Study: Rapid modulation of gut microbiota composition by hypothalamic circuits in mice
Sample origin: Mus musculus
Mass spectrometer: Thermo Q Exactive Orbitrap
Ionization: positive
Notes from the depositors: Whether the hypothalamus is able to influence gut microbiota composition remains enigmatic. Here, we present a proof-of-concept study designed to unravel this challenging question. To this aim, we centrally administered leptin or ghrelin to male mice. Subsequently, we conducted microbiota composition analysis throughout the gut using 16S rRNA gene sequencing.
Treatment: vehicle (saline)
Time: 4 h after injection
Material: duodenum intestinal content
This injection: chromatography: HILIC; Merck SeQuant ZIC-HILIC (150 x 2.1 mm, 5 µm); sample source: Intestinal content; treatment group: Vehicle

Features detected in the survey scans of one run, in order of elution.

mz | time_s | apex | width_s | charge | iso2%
324.2892 | 265 | 1.6e5 | 16 | - | -
513.2991 | 265 | 1.5e5 | 23 | - | -
372.3468 | 265 | 1.4e5 | 16 | - | -
427.2547 | 265 | 1.3e5 | 13 | - | -
343.1970 | 265 | 1.2e5 | 39 | - | -
788.5426 | 265 | 1.1e5 | 16 | 1 | -
174.1024 | 265 | 1.1e5 | 23 | - | -
244.1289 | 265 | 1.1e5 | 13 | - | -
638.3469 | 265 | 9.6e4 | 13 | - | -
294.2271 | 265 | 8.3e4 | 91 | - | -
472.2759 | 265 | 6.5e4 | 16 | - | -
440.3518 | 265 | 6.4e4 | 26 | - | -
149.0422 | 265 | 6.3e4 | 19 | - | -
238.1336 | 265 | 6.0e4 | 16 | - | -
112.0869 | 265 | 5.0e4 | 91 | - | -
93.0447 | 265 | 4.9e4 | 206 | - | -
681.4925 | 265 | 4.6e4 | 19 | - | -
222.1486 | 265 | 3.8e4 | 124 | - | -
114.0549 | 265 | 3.7e4 | 52 | - | -
91.0583 | 265 | 3.6e4 | 108 | - | -
116.1069 | 265 | 3.5e4 | 62 | - | -
377.3239 | 265 | 3.5e4 | 88 | - | -
151.0613 | 268 | 1.4e6 | 75 | - | -
74.0964 | 268 | 9.8e5 | 75 | 1 | -
88.0393 | 268 | 6.9e5 | 127 | - | -
342.2997 | 268 | 6.5e5 | 19 | 1 | -
104.0705 | 268 | 4.9e5 | 104 | - | -
373.2077 | 268 | 4.0e5 | 19 | 1 | -
190.1337 | 268 | 3.0e5 | 26 | - | -
357.2126 | 268 | 2.7e5 | 23 | - | -
792.5751 | 268 | 2.5e5 | 23 | 1 | -
150.1274 | 268 | 2.1e5 | 19 | - | -
105.0429 | 268 | 1.8e5 | 29 | - | -
573.3564 | 268 | 1.6e5 | 23 | 1 | -
79.9898 | 268 | 1.1e5 | 72 | - | -
360.1649 | 268 | 1.1e5 | 42 | - | -
169.0760 | 268 | 1.1e5 | 13 | - | -
197.0919 | 268 | 1.0e5 | 16 | - | -
428.3516 | 268 | 9.3e4 | 39 | - | -
100.1120 | 268 | 8.7e4 | 55 | - | -
